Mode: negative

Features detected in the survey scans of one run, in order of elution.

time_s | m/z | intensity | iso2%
31 | 146.940 | 2.2e1 | -
31 | 190.930 | 1.4e1 | -
32 | 156.895 | 7.2e0 | -
33 | 102.951 | 3.1e1 | -
34 | 103.923 | 1.1e1 | -
37 | 206.979 | 2.0e1 | -
37 | 116.932 | 1.8e1 | -
37 | 183.020 | 1.7e1 | -
38 | 102.954 | 2.8e1 | -
39 | 190.933 | 2.0e1 | -
40 | 134.990 | 1.8e1 | -
40 | 118.997 | 1.1e1 | -
42 | 406.913 | 3.5e1 | -
42 | 537.836 | 1.2e1 | -
43 | 748.859 | 6.5e1 | -
43 | 858.849 | 4.9e1 | -
43 | 890.794 | 4.6e1 | -
43 | 1103.800 | 2.5e1 | -
43 | 198.964 | 2.0e1 | -
43 | 534.873 | 8.2e1 | -
43 | 730.884 | 7.5e1 | -
43 | 116.991 | 6.4e1 | -
43 | 426.925 | 6.4e1 | -
43 | 874.828 | 6.1e1 | -
43 | 876.815 | 5.9e1 | -
43 | 662.835 | 5.1e1 | -
43 | 778.807 | 3.9e1 | -
43 | 228.974 | 3.8e1 | -
43 | 442.901 | 3.0e1 | -
43 | 1004.786 | 2.7e1 | -
43 | 786.797 | 2.5e1 | -
43 | 804.764 | 1.6e1 | -
43 | 460.870 | 1.6e1 | -
43 | 1202.794 | 1.5e1 | -
44 | 275.965 | 7.8e1 | -
44 | 115.993 | 6.2e1 | -
44 | 776.814 | 5.2e1 | -
44 | 118.970 | 2.7e1 | -
44 | 620.850 | 2.2e1 | -
44 | 1086.806 | 1.5e1 | -
45 | 137.013 | 3.7e1 | -
46 | 215.050 | 8.2e1 | -
46 | 145.936 | 7.2e1 | -
48 | 1097.503 | 7.9e1 | -
48 | 592.917 | 6.6e1 | -
49 | 1364.385 | 7.6e1 | -
51 | 535.762 | 8.3e1 | -
52 | 704.976 | 3.0e1 | -
53 | 107.997 | 6.2e1 | -
53 | 128.038 | 5.8e1 | -
53 | 154.002 | 2.8e1 | -
53 | 152.998 | 2.3e1 | -
54 | 513.132 | 7.4e1 | -
54 | 478.142 | 5.5e1 | -
54 | 135.033 | 7.7e1 | -
55 | 549.055 | 3.8e1 | -
55 | 195.909 | 3.7e1 | -
55 | 103.925 | 1.9e1 | -
56 | 363.014 | 5.4e1 | -
56 | 463.044 | 4.2e1 | -
57 | 609.198 | 7.3e1 | -
57 | 376.040 | 6.1e1 | -
57 | 492.997 | 5.3e1 | -
57 | 653.073 | 5.1e1 | -
57 | 957.104 | 5.0e1 | -
57 | 834.115 | 4.9e1 | -
57 | 135.925 | 4.2e1 | -
57 | 194.942 | 3.6e1 | -
57 | 1140.167 | 7.7e1 | -
57 | 491.998 | 6.8e1 | -
57 | 113.029 | 6.1e1 | -
57 | 442.082 | 5.1e1 | -
57 | 129.023 | 4.7e1 | -
57 | 117.020 | 3.9e1 | -
58 | 477.037 | 6.8e1 | -
58 | 457.029 | 3.0e1 | -
58 | 318.744 | 6.3e1 | -
58 | 763.051 | 5.5e1 | -
58 | 195.913 | 4.1e1 | -
58 | 678.939 | 3.8e1 | -
59 | 149.918 | 2.5e1 | -
59 | 612.968 | 6.5e1 | -
59 | 165.913 | 3.6e1 | -
60 | 535.047 | 6.8e1 | -
60 | 567.051 | 5.1e1 | -
60 | 336.825 | 2.0e1 | -
60 | 116.009 | 1.8e1 | -
60 | 535.038 | 5.7e1 | -
60 | 700.990 | 4.5e1 | -
60 | 738.940 | 4.4e1 | -
60 | 659.904 | 3.7e1 | -
60 | 713.937 | 3.2e1 | -
61 | 224.806 | 2.5e1 | -
62 | 173.012 | 4.0e1 | -
62 | 525.969 | 3.6e1 | -
62 | 259.030 | 3.6e1 | -
62 | 524.969 | 2.9e1 | -
62 | 437.043 | 1.2e1 | -
63 | 286.811 | 3.5e1 | -
63 | 323.901 | 3.4e1 | -
63 | 589.969 | 1.8e1 | -
63 | 143.002 | 8.2e1 | -
63 | 586.052 | 2.3e1 | -
63 | 247.849 | 1.9e1 | -
63 | 343.114 | 1.4e1 | -
64 | 112.992 | 3.0e1 | -
64 | 322.869 | 2.4e1 | -
64 | 561.013 | 1.4e1 | -
64 | 277.869 | 1.2e1 | -
64 | 152.899 | 1.6e1 | -
64 | 117.022 | 1.4e1 | -
65 | 568.042 | 2.7e1 | -
65 | 286.815 | 2.4e1 | -
65 | 337.080 | 2.3e1 | -
65 | 699.848 | 1.3e1 | -
66 | 134.918 | 1.1e1 | -
66 | 399.941 | 3.2e1 | -
66 | 435.967 | 1.7e1 | -
66 | 245.041 | 1.2e1 | -
67 | 173.013 | 4.1e1 | -
67 | 112.989 | 3.5e1 | -
67 | 129.021 | 2.3e1 | -
67 | 145.017 | 1.3e1 | -
68 | 461.966 | 1.2e1 | -
68 | 194.933 | 1.1e1 | -
69 | 340.933 | 1.6e1 | -
69 | 313.923 | 1.1e1 | -
69 | 111.011 | 1.2e1 | -
70 | 503.171 | 8.1e1 | -
70 | 601.138 | 5.0e1 | -
70 | 143.047 | 2.2e1 | -
70 | 179.056 | 2.2e1 | -
70 | 224.886 | 2.0e1 | -
70 | 135.970 | 1.3e1 | -
71 | 391.047 | 4.6e1 | -
71 | 288.067 | 2.6e1 | -
71 | 771.050 | 1.5e1 | -
71 | 174.019 | 7.1e0 | -
71 | 116.010 | 1.6e1 | -
71 | 488.990 | 1.0e1 | -
72 | 816.040 | 2.0e1 | -
72 | 338.077 | 1.9e1 | -
72 | 525.972 | 2.2e1 | -
73 | 323.894 | 2.9e1 | -
73 | 554.931 | 1.3e1 | -
73 | 254.082 | 4.3e1 | -
73 | 644.169 | 1.5e1 | -
73 | 177.040 | 1.0e1 | -
74 | 401.959 | 3.3e1 | -
74 | 495.931 | 2.3e1 | -
74 | 651.119 | 1.3e1 | -
74 | 433.971 | 7.1e0 | -
74 | 703.062 | 3.1e1 | -
74 | 116.932 | 1.7e1 | -
74 | 632.972 | 9.1e0 | -
75 | 757.029 | 1.9e1 | -
75 | 308.083 | 2.4e1 | -
75 | 392.041 | 1.9e1 | -
75 | 200.956 | 1.2e1 | -
76 | 152.900 | 2.8e1 | -
76 | 294.940 | 9.1e0 | -
76 | 195.034 | 1.3e1 | -
77 | 323.895 | 2.0e1 | -
77 | 622.933 | 8.1e0 | -
78 | 566.059 | 2.3e1 | -
78 | 424.031 | 4.8e1 | -
78 | 128.036 | 2.4e1 | -
78 | 620.017 | 1.9e1 | -
78 | 286.808 | 1.0e1 | -
78 | 168.894 | 9.1e0 | -
79 | 643.181 | 6.4e1 | -
79 | 733.076 | 4.4e1 | -
79 | 404.044 | 1.1e1 | -
79 | 101.028 | 9.1e0 | -
80 | 143.047 | 2.9e1 | -
80 | 611.148 | 1.0e1 | -
80 | 392.044 | 4.4e1 | -
81 | 815.039 | 7.4e1 | -
81 | 345.040 | 1.3e1 | -
81 | 603.984 | 1.2e1 | -
81 | 347.914 | 1.0e1 | -
81 | 734.073 | 3.9e1 | -
82 | 428.968 | 3.1e1 | -
82 | 360.815 | 1.5e1 | -
82 | 777.080 | 9.1e0 | -
82 | 508.904 | 2.3e1 | -
82 | 389.293 | 1.9e1 | -
82 | 135.973 | 1.3e1 | -
82 | 750.050 | 1.1e1 | -
83 | 479.966 | 1.8e1 | -
83 | 845.997 | 1.6e1 | -
83 | 1154.009 | 1.5e1 | -
83 | 807.934 | 1.5e1 | -
83 | 769.992 | 7.0e1 | -
83 | 799.986 | 6.2e1 | -
83 | 436.041 | 5.2e1 | -
83 | 167.026 | 2.9e1 | -
83 | 248.857 | 2.6e1 | -
83 | 1182.030 | 2.6e1 | -
83 | 247.848 | 1.8e1 | -
83 | 838.990 | 1.8e1 | -
83 | 358.228 | 1.7e1 | -
83 | 594.931 | 1.1e1 | -
84 | 437.997 | 5.8e1 | -
84 | 466.058 | 5.8e1 | -
84 | 739.044 | 5.3e1 | -
84 | 720.043 | 4.5e1 | -
84 | 467.994 | 2.8e1 | -
84 | 853.938 | 2.3e1 | -
84 | 760.031 | 2.0e1 | -
84 | 753.052 | 1.4e1 | -
84 | 758.026 | 6.5e1 | -
84 | 690.011 | 3.7e1 | -
84 | 689.071 | 3.6e1 | -
84 | 602.980 | 1.7e1 | -
85 | 741.031 | 6.3e1 | -
85 | 458.962 | 4.5e1 | -
85 | 180.001 | 1.0e1 | -
85 | 1027.145 | 6.5e1 | -
85 | 493.956 | 5.9e1 | -
85 | 554.935 | 3.4e1 | -
85 | 523.965 | 2.7e1 | -
85 | 360.552 | 1.8e1 | -
86 | 717.069 | 6.8e1 | -
86 | 817.010 | 4.7e1 | -
86 | 759.023 | 3.7e1 | -
86 | 789.033 | 3.4e1 | -
86 | 315.005 | 2.3e1 | -
86 | 146.042 | 1.8e1 | -
86 | 1452.148 | 1.4e1 | -
86 | 1057.164 | 5.2e1 | -
86 | 274.997 | 4.5e1 | -
86 | 687.100 | 4.4e1 | -
86 | 354.067 | 3.6e1 | -
86 | 759.009 | 3.5e1 | -
86 | 801.016 | 3.0e1 | -
86 | 742.036 | 2.7e1 | -
86 | 1160.043 | 2.4e1 | -
86 | 290.992 | 2.3e1 | -
86 | 819.015 | 2.1e1 | -
86 | 345.043 | 1.8e1 | -
86 | 183.019 | 1.6e1 | -
87 | 391.049 | 6.6e1 | -
87 | 758.016 | 4.7e1 | -
87 | 160.011 | 4.3e1 | -
87 | 697.105 | 3.1e1 | -
87 | 736.092 | 2.2e1 | -
87 | 716.043 | 1.7e1 | -
87 | 177.040 | 1.7e1 | -
87 | 1690.279 | 1.4e1 | -
87 | 1164.065 | 1.0e1 | -
87 | 637.121 | 6.6e1 | -
87 | 689.084 | 5.6e1 | -
87 | 720.028 | 5.4e1 | -
87 | 803.002 | 2.9e1 | -
87 | 1087.158 | 1.6e1 | -
87 | 1092.110 | 1.1e1 | -
87 | 723.017 | 1.0e1 | -
88 | 288.073 | 7.6e1 | -
88 | 338.074 | 6.4e1 | -
88 | 816.016 | 6.2e1 | -
88 | 651.122 | 6.1e1 | -
88 | 695.129 | 5.4e1 | -
88 | 751.045 | 2.8e1 | -
88 | 697.118 | 2.6e1 | -
88 | 177.035 | 2.2e1 | -
88 | 242.082 | 1.6e1 | -
88 | 1123.088 | 1.4e1 | -
88 | 1163.021 | 7.6e0 | -
88 | 668.089 | 7.3e1 | -
88 | 719.051 | 6.9e1 | -
88 | 1084.173 | 6.7e1 | -
88 | 1058.139 | 2.8e1 | -
88 | 459.962 | 2.2e1 | -
88 | 357.004 | 2.1e1 | -
88 | 442.000 | 2.1e1 | -
88 | 707.056 | 2.1e1 | -
88 | 1110.092 | 1.5e1 | -
88 | 1011.138 | 1.3e1 | -
89 | 748.047 | 8.1e1 | -
89 | 143.049 | 7.9e1 | -
89 | 210.092 | 7.4e1 | -
89 | 735.078 | 5.3e1 | -
89 | 179.051 | 5.2e1 | -
89 | 721.035 | 4.2e1 | -
89 | 1079.051 | 1.7e1 | -
89 | 135.061 | 1.6e1 | -
89 | 128.038 | 7.3e1 | -
89 | 969.185 | 5.5e1 | -
89 | 717.081 | 5.1e1 | -
90 | 839.129 | 5.2e1 | -
90 | 719.040 | 4.7e1 | -
90 | 638.095 | 3.5e1 | -
90 | 1109.082 | 1.5e1 | -
90 | 1085.198 | 3.2e1 | -
90 | 1086.170 | 3.2e1 | -
90 | 853.963 | 2.1e1 | -
90 | 116.026 | 1.6e1 | -
91 | 565.052 | 5.3e1 | -
91 | 1022.136 | 4.6e1 | -
91 | 662.103 | 3.3e1 | -
91 | 363.024 | 1.2e1 | -
91 | 816.031 | 5.9e1 | -
91 | 297.125 | 2.4e1 | -
92 | 899.085 | 3.1e1 | -
92 | 845.994 | 1.5e1 | -
92 | 486.961 | 3.3e1 | -
92 | 869.165 | 2.0e1 | -
92 | 116.931 | 1.6e1 | -
92 | 818.996 | 1.0e1 | -
93 | 493.952 | 3.3e1 | -
93 | 196.892 | 1.3e1 | -
93 | 343.908 | 8.1e0 | -
93 | 1025.171 | 3.8e1 | -
93 | 833.059 | 1.8e1 | -
94 | 816.050 | 3.5e1 | -
94 | 1026.158 | 3.3e1 | -
94 | 247.846 | 2.8e1 | -
94 | 1192.078 | 1.4e1 | -
95 | 454.969 | 1.2e1 | -
95 | 133.052 | 1.1e1 | -
95 | 102.953 | 8.1e0 | -
96 | 332.017 | 3.1e1 | -
96 | 195.040 | 3.2e1 | -
96 | 661.048 | 1.3e1 | -
97 | 428.959 | 4.9e1 | -
97 | 867.955 | 2.6e1 | -
97 | 345.918 | 5.4e1 | -
97 | 358.218 | 2.1e1 | -
97 | 538.930 | 1.9e1 | -
98 | 833.027 | 3.8e1 | -
98 | 152.900 | 3.0e1 | -
98 | 797.996 | 2.5e1 | -
98 | 899.961 | 1.3e1 | -
98 | 430.964 | 1.3e1 | -
98 | 260.024 | 1.3e1 | -
98 | 743.026 | 3.3e1 | -
98 | 777.093 | 2.7e1 | -
98 | 748.080 | 2.3e1 | -
98 | 869.944 | 1.9e1 | -
98 | 413.952 | 1.1e1 | -
98 | 836.983 | 1.1e1 | -
99 | 802.992 | 3.0e1 | -
99 | 1136.027 | 2.2e1 | -
99 | 818.034 | 1.6e1 | -
99 | 1152.003 | 3.8e1 | -
99 | 180.002 | 2.7e1 | -
99 | 226.885 | 2.5e1 | -
100 | 767.981 | 3.3e1 | -
100 | 760.032 | 2.3e1 | -
100 | 820.166 | 1.8e1 | -
100 | 970.168 | 1.8e1 | -
100 | 145.055 | 1.4e1 | -
100 | 773.000 | 7.4e1 | -
100 | 266.895 | 5.3e1 | -
100 | 227.027 | 4.8e1 | -
100 | 332.014 | 3.5e1 | -
100 | 195.978 | 3.5e1 | -
100 | 346.822 | 1.7e1 | -
100 | 168.896 | 1.6e1 | -
100 | 391.249 | 1.4e1 | -
100 | 126.953 | 1.1e1 | -
101 | 772.982 | 6.9e1 | 39
101 | 1164.027 | 4.5e1 | -
101 | 637.112 | 3.3e1 | -
101 | 399.999 | 2.4e1 | -
101 | 1154.006 | 2.1e1 | -
101 | 1128.065 | 1.9e1 | -
101 | 524.974 | 1.8e1 | -
101 | 115.004 | 1.8e1 | -
101 | 661.068 | 1.8e1 | -
101 | 359.232 | 7.4e1 | -
101 | 759.031 | 5.4e1 | -
101 | 528.960 | 4.4e1 | -
101 | 1100.072 | 3.3e1 | -
101 | 438.995 | 2.3e1 | -
101 | 606.887 | 1.6e1 | -
102 | 511.998 | 6.0e1 | -
102 | 788.043 | 4.7e1 | -
102 | 360.717 | 4.6e1 | -
102 | 691.040 | 4.2e1 | -
102 | 868.963 | 3.7e1 | -
102 | 897.967 | 2.9e1 | -
102 | 970.197 | 2.2e1 | -
102 | 852.950 | 1.8e1 | -
102 | 493.965 | 1.7e1 | -
102 | 455.992 | 1.6e1 | -
102 | 359.783 | 6.3e1 | -
102 | 529.962 | 2.7e1 | -
102 | 485.916 | 1.8e1 | -
102 | 1158.055 | 1.7e1 | -
102 | 900.985 | 1.6e1 | -
102 | 722.034 | 1.5e1 | -
102 | 637.935 | 1.4e1 | -
103 | 290.990 | 6.1e1 | -
103 | 116.021 | 5.5e1 | -
103 | 358.876 | 4.7e1 | -
103 | 128.936 | 1.5e1 | -
103 | 318.999 | 1.0e1 | -
104 | 1192.062 | 6.9e1 | -
